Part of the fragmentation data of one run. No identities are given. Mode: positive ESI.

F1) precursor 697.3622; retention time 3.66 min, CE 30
697.0449(1)
697.1097(1)
697.3619(100)
697.6815(1)

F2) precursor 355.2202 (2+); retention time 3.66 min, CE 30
83.0492(3)
86.0966(4)
87.0441(29)
89.0597(100)
99.0442(18)
100.0521(5)
111.0443(12)
122.0650(14)
125.0598(3)
129.0546(6)
131.0704(6)
133.0860(58)
134.0897(3)
137.0596(3)
144.0783(11)
151.0968(4)
155.0703(14)
166.0912(8)
173.0810(5)
175.0965(7)
177.1124(13)
195.1233(4)
199.0973(4)
219.1232(7)
239.1496(4)
261.1343(5)
305.1601(4)
499.2726(3)

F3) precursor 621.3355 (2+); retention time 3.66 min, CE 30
200.1398(9)
215.1391(100)
216.1421(9)
228.1348(3)
230.1139(4)
242.1505(10)
263.1390(10)
264.1425(6)
270.1446(3)
280.2026(3)
308.1974(14)
316.1879(7)
326.1704(6)
354.1637(3)
391.2348(9)
409.2448(9)
519.2919(4)
523.2950(3)
537.3043(10)
593.3330(4)
594.3547(7)
610.3568(5)
621.3393(5)
638.3511(17)
639.3524(4)
834.4749(8)
835.4761(3)
852.4750(7)

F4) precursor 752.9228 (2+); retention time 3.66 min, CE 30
173.1283(8)
215.1391(100)
216.1425(7)
226.1186(35)
230.1132(10)
308.1966(9)
316.1870(11)
340.1618(52)
341.1621(8)
391.2341(7)
409.2470(10)
425.2510(14)
453.2462(36)
454.2457(7)
522.2650(12)
537.3058(17)
540.2753(7)
594.3397(8)
610.3590(9)
620.3416(20)
635.3489(8)
638.3515(33)
639.3587(8)
653.3648(9)
834.4730(16)
835.4675(7)
852.4825(75)
853.4855(25)

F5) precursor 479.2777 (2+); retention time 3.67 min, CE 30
107.0706(3)
109.0648(3)
111.0442(24)
113.0598(9)
120.0809(3)
125.0603(3)
130.0870(2)
131.0704(7)
133.0860(100)
134.0895(4)
137.0597(11)
151.0970(9)
155.0704(18)
157.0863(3)
175.0963(5)
177.1122(15)
195.1230(11)
199.0966(10)
239.1501(6)
243.1231(8)
283.1749(3)
287.1483(5)
331.1767(3)

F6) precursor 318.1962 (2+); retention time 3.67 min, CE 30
73.0285(23)
80.0545(25)
87.0442(8)
89.0597(100)
90.0630(4)
102.0675(22)
102.5691(2)
124.0807(10)
133.0860(47)
134.0895(2)
146.0935(2)
177.1123(7)

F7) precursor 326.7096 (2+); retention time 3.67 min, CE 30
70.0652(5)
72.0808(3)
73.0285(14)
80.0545(19)
86.0965(3)
87.0441(6)
89.0597(100)
90.0630(3)
102.0675(17)
124.0807(12)
133.0860(56)
146.0934(4)
155.0995(3)
177.1122(13)
185.1650(3)
229.1551(3)
244.1289(6)

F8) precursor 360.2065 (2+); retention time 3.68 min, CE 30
80.0545(3)
83.0492(7)
87.0441(39)
89.0597(100)
90.0631(3)
95.0491(2)
99.0441(17)
100.0522(8)
111.0442(14)
113.0598(3)
122.0651(18)
125.0599(3)
129.0548(5)
131.0703(6)
133.0860(39)
144.0781(10)
155.0704(10)
166.0912(4)
173.0808(4)
175.0966(3)
177.1123(7)
199.0965(3)
201.1242(2)

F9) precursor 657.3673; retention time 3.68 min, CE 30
73.0418(5)
657.3672(100)

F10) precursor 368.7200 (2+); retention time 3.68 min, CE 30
80.0543(2)
83.0493(6)
87.0441(34)
89.0597(100)
90.0630(3)
99.0441(17)
100.0522(5)
111.0441(14)
113.0598(3)
122.0651(13)
125.0599(3)
129.0548(5)
131.0703(6)
133.0860(49)
144.0782(10)
151.0971(3)
155.0703(12)
166.0913(7)
173.0811(5)
175.0966(4)
177.1122(8)
195.1234(3)
199.0968(3)
217.1072(3)
219.1228(2)
261.1337(3)
283.1746(2)
305.1606(2)

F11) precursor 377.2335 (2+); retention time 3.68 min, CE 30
83.0489(4)
87.0442(27)
89.0598(100)
90.0634(3)
99.0441(17)
100.0525(4)
111.0442(11)
122.0650(12)
125.0600(3)
129.0549(5)
131.0709(6)
133.0860(56)
144.0781(12)
151.0968(3)
155.0705(14)
166.0909(8)
173.0809(5)
175.0965(6)
177.1121(14)
195.1228(3)
199.0975(3)
219.1228(7)
229.1549(6)
230.1580(6)
239.1494(4)
241.1353(4)
261.1331(3)
305.1600(4)

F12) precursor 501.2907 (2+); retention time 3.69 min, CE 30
107.0706(2)
109.0649(3)
111.0441(20)
113.0599(9)
125.0598(2)
131.0702(6)
133.0860(100)
134.0894(5)
137.0598(9)
151.0966(8)
155.0700(17)
157.0858(2)
175.0966(4)
177.1123(18)
195.1230(8)
199.0965(10)
230.1131(2)
239.1491(5)
243.1233(7)
283.1754(2)
287.1487(6)
331.1758(3)

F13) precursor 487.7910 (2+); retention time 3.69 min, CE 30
111.0442(16)
113.0599(5)
131.0698(7)
133.0860(100)
134.0897(4)
137.0600(4)
151.0963(7)
155.0703(12)
157.0859(2)
175.0968(4)
177.1123(19)
195.1226(13)
199.0970(6)
239.1494(8)
243.1234(5)
283.1745(4)
287.1497(4)
327.2014(3)
331.1749(2)
371.2283(2)

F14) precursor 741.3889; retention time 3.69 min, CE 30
89.0596(1)
741.3878(100)

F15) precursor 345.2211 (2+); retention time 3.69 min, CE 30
86.0965(29)
89.0597(5)
110.0713(62)
116.0707(42)
138.0322(3)
138.0661(4)
160.0456(6)
160.6074(5)
178.1340(4)
182.0588(5)
183.1496(8)
185.1646(4)
186.1676(4)
211.1444(5)
223.1554(44)
224.1585(5)
229.1548(53)
230.1579(4)
251.1503(100)
252.1535(10)
261.1338(3)
319.2120(4)
348.2048(5)
364.2346(14)
376.1990(8)
433.2922(8)
461.2873(31)
462.2911(7)

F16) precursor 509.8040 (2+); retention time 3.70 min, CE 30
109.0647(2)
111.0440(15)
113.0601(6)
125.0598(2)
131.0705(9)
133.0860(100)
134.0896(4)
137.0599(7)
151.0961(9)
155.0704(13)
157.0864(3)
175.0965(5)
177.1122(23)
195.1227(13)
199.0965(9)
221.1374(2)
229.1553(2)
239.1480(7)
243.1226(7)
283.1766(5)
287.1493(6)
327.2008(3)
331.1766(3)
371.2281(2)

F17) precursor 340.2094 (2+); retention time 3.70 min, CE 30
73.0285(22)
80.0545(24)
87.0441(8)
89.0597(100)
90.0629(4)
102.0675(21)
124.0807(11)
133.0859(45)
134.0895(2)
146.0935(2)
177.1123(7)

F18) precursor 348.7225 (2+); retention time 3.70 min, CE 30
80.0545(20)
87.0441(8)
89.0597(100)
90.0631(3)
102.0675(19)
124.0807(10)
131.0706(2)
133.0860(56)
134.0893(2)
146.0937(4)
155.0991(4)
177.1122(13)

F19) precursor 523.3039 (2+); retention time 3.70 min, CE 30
111.0441(20)
113.0599(8)
120.0809(3)
125.0599(3)
129.0547(2)
131.0704(7)
133.0860(100)
134.0894(4)
137.0597(11)
151.0965(6)
155.0702(15)
157.0859(3)
175.0963(4)
177.1120(16)
195.1227(9)
199.0967(9)
239.1488(4)
243.1224(7)
261.1251(3)
283.1740(2)
287.1493(4)
331.1749(2)
375.2013(2)

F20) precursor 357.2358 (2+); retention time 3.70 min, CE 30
80.0545(18)
87.0440(7)
89.0597(100)
90.0633(3)
102.0676(19)
124.0807(15)
131.0702(3)
133.0860(69)
134.0890(3)
146.0940(6)
155.0991(7)
177.1124(23)
221.1382(2)

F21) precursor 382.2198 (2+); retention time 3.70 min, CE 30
83.0492(6)
87.0441(37)
89.0597(100)
90.0630(3)
95.0494(2)
99.0441(18)
100.0521(6)
102.0677(3)
111.0441(13)
113.0597(4)
122.0650(15)
125.0598(3)
129.0547(6)
131.0703(5)
133.0860(42)
134.0895(2)
144.0781(9)
155.0703(9)
166.0911(4)
173.0807(4)
175.0964(3)
177.1122(8)
199.0969(2)

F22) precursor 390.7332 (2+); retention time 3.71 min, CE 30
83.0491(5)
87.0441(33)
89.0597(100)
90.0633(3)
99.0440(17)
100.0524(4)
111.0441(13)
113.0593(3)
122.0649(12)
125.0598(3)
129.0547(6)
131.0703(6)
133.0859(53)
134.0892(2)
144.0780(11)
151.0962(2)
155.0703(10)
166.0914(6)
173.0803(4)
175.0967(4)
177.1122(9)
195.1225(2)
199.0964(3)
217.1069(2)
219.1232(3)
261.1327(2)

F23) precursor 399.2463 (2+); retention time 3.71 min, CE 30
87.0441(28)
89.0597(100)
90.0631(3)
99.0440(15)
100.0525(3)
111.0440(10)
113.0598(3)
122.0649(11)
125.0598(3)
129.0546(6)
131.0703(7)
133.0859(60)
134.0892(3)
144.0781(10)
155.0703(13)
166.0910(8)
173.0807(6)
175.0949(5)
177.1121(13)
188.1043(3)
195.1227(4)
197.1095(3)
199.0962(3)
219.1233(4)
239.1495(3)
261.1337(3)
305.1605(3)
327.2011(3)

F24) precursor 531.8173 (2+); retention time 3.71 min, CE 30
111.0440(13)
113.0599(7)
125.0595(2)
131.0700(6)
133.0860(100)
134.0892(5)
137.0599(8)
151.0968(9)
155.0701(12)
157.0861(4)
175.0968(6)
177.1121(22)
195.1225(11)
199.0968(8)
221.1394(3)
226.9329(2)
239.1488(11)
243.1214(6)
263.1383(2)
283.1757(4)
287.1480(5)
327.2006(4)
331.1756(3)
371.2271(3)

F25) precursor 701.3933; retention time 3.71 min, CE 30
77.9336(5)
701.3926(100)

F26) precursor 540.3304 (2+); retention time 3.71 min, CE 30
113.0599(6)
117.0911(2)
131.0706(6)
133.0860(100)
134.0895(4)
137.0598(8)
147.0778(2)
151.0968(8)
155.0699(13)
157.0863(5)
175.0973(6)
177.1124(25)
195.1232(12)
199.0963(9)
200.1391(4)
215.1380(9)
221.1385(4)
226.9389(3)
239.1497(8)
243.1238(9)
244.1295(3)
283.1741(7)
287.1494(6)
327.2015(4)
371.2267(3)
638.3558(2)

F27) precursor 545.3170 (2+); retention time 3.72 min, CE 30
117.0913(2)
131.0702(8)
133.0860(100)
134.0897(5)
137.0597(8)
151.0965(5)
155.0703(15)
157.0859(2)
175.0967(4)
177.1123(17)
181.0864(2)
195.1227(6)
199.0965(9)
239.1495(5)
243.1225(7)
283.1752(3)
287.1492(6)
331.1749(2)

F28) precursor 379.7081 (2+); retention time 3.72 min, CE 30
80.0544(18)
84.0444(16)
87.0440(9)
89.0597(100)
102.0551(37)
102.0677(18)
118.0863(79)
120.0808(11)
124.0807(13)
133.0859(67)
143.1179(36)
155.0992(8)
171.1128(20)
177.1121(20)
183.1125(12)
199.1073(22)
217.1335(75)
227.1026(59)
229.1183(21)
245.1288(62)
246.1322(8)
268.1653(31)
316.1657(8)
326.1709(11)
344.1820(31)
387.2394(12)
415.2334(13)
471.2238(9)

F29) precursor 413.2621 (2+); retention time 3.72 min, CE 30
87.0441(37)
89.0597(100)
90.0633(4)
95.0493(4)
99.0441(20)
100.0520(4)
102.0678(2)
111.0442(15)
113.0598(5)
117.0909(2)
122.0648(7)
125.0597(4)
129.0552(5)
131.0704(6)
133.0860(65)
134.0897(3)
137.0597(2)
144.0784(6)
155.0705(12)
166.0913(4)
173.0813(4)
175.0971(4)
177.1122(13)
195.1233(3)
199.0969(3)
217.1070(2)
261.1346(2)
283.1748(3)

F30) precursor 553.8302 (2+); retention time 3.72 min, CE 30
126.0544(2)
131.0705(8)
133.0859(100)
134.0898(2)
137.0598(7)
151.0968(5)
155.0705(11)
157.0862(2)
175.0973(5)
177.1122(23)
195.1239(11)
199.0960(6)
200.1389(8)
221.1385(2)
228.1338(4)
229.1550(31)
239.1485(10)
243.1227(6)
244.1285(4)
283.1758(5)
287.1494(6)
325.1856(2)
326.2076(85)
327.2099(11)
331.1743(2)

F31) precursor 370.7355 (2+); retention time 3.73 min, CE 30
80.0545(20)
87.0441(9)
89.0597(100)
90.0630(3)
102.0676(19)
120.0808(4)
124.0807(10)
131.0704(2)
133.0860(63)
134.0895(2)
146.0936(4)
155.0992(4)
177.1125(14)

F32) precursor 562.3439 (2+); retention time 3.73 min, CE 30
117.0913(2)
131.0703(6)
133.0860(100)
134.0896(7)
137.0599(6)
151.0968(5)
155.0700(8)
175.0966(5)
177.1121(25)
195.1228(10)
199.0969(6)
239.1492(9)
243.1227(6)
283.1744(5)
287.1491(4)
327.2021(3)
331.1750(3)
371.2278(2)
375.2039(3)

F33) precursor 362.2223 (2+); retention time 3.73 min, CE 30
80.0544(22)
80.5562(3)
87.0442(9)
89.0597(100)
90.0631(3)
102.0675(21)
124.0806(12)
133.0859(49)
134.0896(2)
146.0940(3)
177.1121(9)

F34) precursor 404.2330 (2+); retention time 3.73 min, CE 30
87.0441(36)
89.0597(100)
90.0633(2)
95.0492(2)
99.0440(18)
100.0522(6)
111.0441(14)
113.0599(3)
122.0651(15)
125.0598(3)
129.0547(5)
131.0702(6)
133.0859(44)
144.0782(8)
155.0702(9)
166.0913(5)
173.0812(3)
175.0964(3)
177.1122(8)

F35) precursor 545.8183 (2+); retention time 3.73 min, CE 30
129.0547(2)
131.0702(7)
133.0859(100)
134.0889(6)
137.0599(7)
151.0967(5)
155.0700(10)
157.0860(3)
175.0966(4)
177.1121(15)
195.1226(8)
199.0966(4)
239.1493(5)
243.1233(4)
283.1743(4)
287.1497(3)
331.1743(2)

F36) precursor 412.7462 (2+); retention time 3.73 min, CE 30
87.0441(36)
89.0597(100)
90.0632(4)
95.0493(3)
99.0441(18)
100.0521(3)
102.0678(3)
111.0442(12)
113.0600(3)
122.0651(10)
125.0601(4)
129.0545(5)
131.0701(6)
133.0859(58)
134.0892(2)
137.0601(3)
144.0781(7)
155.0704(11)
166.0909(4)
173.0801(4)
175.0962(4)
177.1122(11)
195.1233(2)
199.0965(3)
219.1223(3)
243.1235(2)
261.1336(2)

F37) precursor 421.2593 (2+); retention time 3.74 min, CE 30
89.0597(100)
90.0634(3)
99.0441(16)
111.0442(13)
113.0598(3)
122.0650(8)
125.0600(3)
129.0546(6)
131.0703(7)
133.0860(72)
134.0894(3)
144.0781(8)
155.0705(12)
166.0909(9)
173.0805(5)
175.0966(6)
177.1125(15)
188.1046(3)
195.1233(3)
197.1097(3)
199.0963(3)
217.1077(3)
219.1218(6)
239.1489(3)
241.1361(3)
243.1237(3)
261.1333(3)
283.1754(3)

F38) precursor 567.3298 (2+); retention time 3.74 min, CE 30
131.0703(8)
133.0860(100)
134.0894(5)
137.0599(8)
151.0961(4)
155.0703(12)
157.0857(3)
175.0962(4)
177.1122(17)
195.1227(6)
199.0969(6)
239.1485(5)
243.1232(4)
283.1748(3)
287.1490(5)
331.1740(3)

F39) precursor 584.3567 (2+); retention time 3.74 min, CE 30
131.0704(6)
133.0860(100)
134.0889(4)
137.0596(7)
151.0965(4)
155.0702(12)
157.0859(3)
175.0967(4)
177.1122(24)
195.1226(11)
199.0966(8)
221.1381(3)
239.1486(10)
243.1228(7)
283.1753(7)
287.1492(6)
327.2010(4)
331.1761(4)
371.2298(4)
375.2011(3)
415.2530(2)

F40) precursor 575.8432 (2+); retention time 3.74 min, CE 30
131.0704(6)
133.0859(100)
134.0894(4)
137.0598(8)
151.0962(6)
155.0705(12)
157.0858(2)
175.0967(5)
177.1122(22)
195.1225(10)
199.0964(6)
221.1384(3)
239.1493(8)
243.1227(7)
283.1750(6)
287.1500(5)
327.2021(3)
331.1778(4)
371.2255(2)

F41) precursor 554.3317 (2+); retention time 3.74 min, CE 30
117.0911(2)
125.0599(2)
131.0704(6)
133.0860(100)
134.0898(5)
137.0600(6)
151.0968(6)
155.0702(11)
157.0859(2)
175.0964(5)
177.1123(21)
195.1226(10)
199.0965(6)
221.1382(2)
229.1560(7)
239.1488(8)
243.1229(4)
283.1752(5)
287.1490(3)
326.2081(16)
327.2081(11)
331.1761(3)
371.2267(3)

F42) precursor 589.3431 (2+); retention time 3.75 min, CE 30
125.0597(3)
131.0704(7)
133.0860(100)
134.0893(4)
137.0598(10)
139.0756(3)
151.0966(4)
155.0702(13)
157.0862(3)
175.0966(4)
177.1122(18)
195.1229(6)
199.0954(7)
227.1028(2)
239.1484(5)
243.1226(6)
283.1747(2)
287.1491(5)
331.1750(4)
344.1814(3)
345.1833(2)
375.2017(3)

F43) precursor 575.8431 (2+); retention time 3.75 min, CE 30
131.0704(6)
133.0859(100)
134.0896(7)
137.0594(6)
151.0967(4)
155.0704(10)
157.0867(3)
175.0960(4)
177.1122(19)
195.1230(10)
199.0964(6)
221.1381(3)
226.9263(2)
239.1484(8)
243.1226(5)
283.1750(6)
287.1497(3)
327.2013(3)
331.1753(3)
371.2275(2)

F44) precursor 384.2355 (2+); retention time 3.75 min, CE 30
87.0441(10)
89.0597(100)
90.0631(3)
102.0676(23)
102.5692(2)
124.0807(11)
133.0860(54)
134.0897(2)
146.0937(3)
177.1122(9)

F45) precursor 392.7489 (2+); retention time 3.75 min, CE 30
87.0441(12)
89.0597(100)
90.0631(3)
102.0675(20)
124.0807(11)
131.0701(3)
133.0859(62)
134.0894(3)
146.0938(5)
155.0990(5)
177.1124(16)

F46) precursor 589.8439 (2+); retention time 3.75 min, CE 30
131.0704(7)
133.0860(100)
134.0893(7)
137.0598(7)
151.0968(4)
153.0553(2)
155.0703(11)
175.0972(4)
177.1122(17)
181.0859(2)
195.1229(6)
199.0966(7)
226.9395(2)
239.1494(5)
243.1230(4)
283.1757(3)
287.1482(5)
331.1762(3)

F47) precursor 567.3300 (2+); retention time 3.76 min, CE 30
131.0704(6)
133.0860(100)
134.0897(5)
137.0600(6)
151.0969(4)
155.0706(9)
175.0968(4)
177.1121(17)
195.1224(9)
199.0973(4)
226.9356(3)
239.1495(6)
243.1229(4)
283.1752(3)
287.1481(4)
331.1749(2)

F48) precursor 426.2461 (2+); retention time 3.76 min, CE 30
90.0630(7)
95.0492(4)
99.0441(38)
100.0526(9)
102.0677(4)
109.0652(3)
111.0442(25)
113.0600(6)
117.0911(4)
122.0650(26)
122.5665(5)
125.0596(7)
129.0548(13)
131.0704(10)
133.0860(100)
134.0893(5)
137.0599(4)
144.0783(16)
155.0703(19)
166.0915(9)
173.0809(7)
175.0967(7)
177.1122(16)
195.1235(3)
199.0964(4)
217.1079(3)
239.1488(3)
243.1227(3)

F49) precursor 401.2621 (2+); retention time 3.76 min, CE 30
87.0441(10)
89.0598(100)
90.0633(3)
102.0675(20)
124.0806(14)
131.0708(3)
133.0860(73)
134.0895(3)
146.0936(7)
155.0992(11)
175.0974(2)
177.1122(26)
199.1248(2)
221.1389(3)

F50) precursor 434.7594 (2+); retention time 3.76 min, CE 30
99.0442(27)
100.0519(5)
111.0442(19)
113.0600(4)
122.0650(18)
122.5672(3)
125.0602(4)
129.0545(9)
131.0704(8)
133.0860(100)
134.0894(4)
137.0600(4)
144.0779(12)
151.0968(4)
155.0705(16)
166.0912(8)
173.0806(6)
175.0963(9)
177.1123(21)
195.1228(4)
199.0968(5)
217.1080(3)
219.1227(4)
239.1493(3)
243.1228(5)
261.1343(4)
305.1593(3)
327.2011(3)

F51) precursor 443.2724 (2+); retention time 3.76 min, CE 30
99.0441(25)
102.0676(5)
111.0441(17)
113.0598(6)
117.0915(4)
122.0650(13)
125.0599(5)
129.0543(7)
131.0704(10)
133.0860(100)
134.0901(3)
137.0595(3)
144.0783(14)
155.0704(17)
166.0914(7)
173.0803(7)
175.0970(8)
177.1123(24)
188.1051(3)
195.1232(4)
199.0969(5)
217.1078(4)
219.1228(8)
221.1380(4)
239.1496(4)
261.1351(4)
283.1759(4)
371.2287(4)

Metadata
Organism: Lacticaseibacillus casei
Acquired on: Thermo Orbitrap Exploris 120
Run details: method: positive ion mode, reversed phase; genotype: wild type; medium: MRS; material: bacterial cells; dose: 1.5 mM; time: 2 hours; treatment: hydrogen peroxide oxidative stress
Study: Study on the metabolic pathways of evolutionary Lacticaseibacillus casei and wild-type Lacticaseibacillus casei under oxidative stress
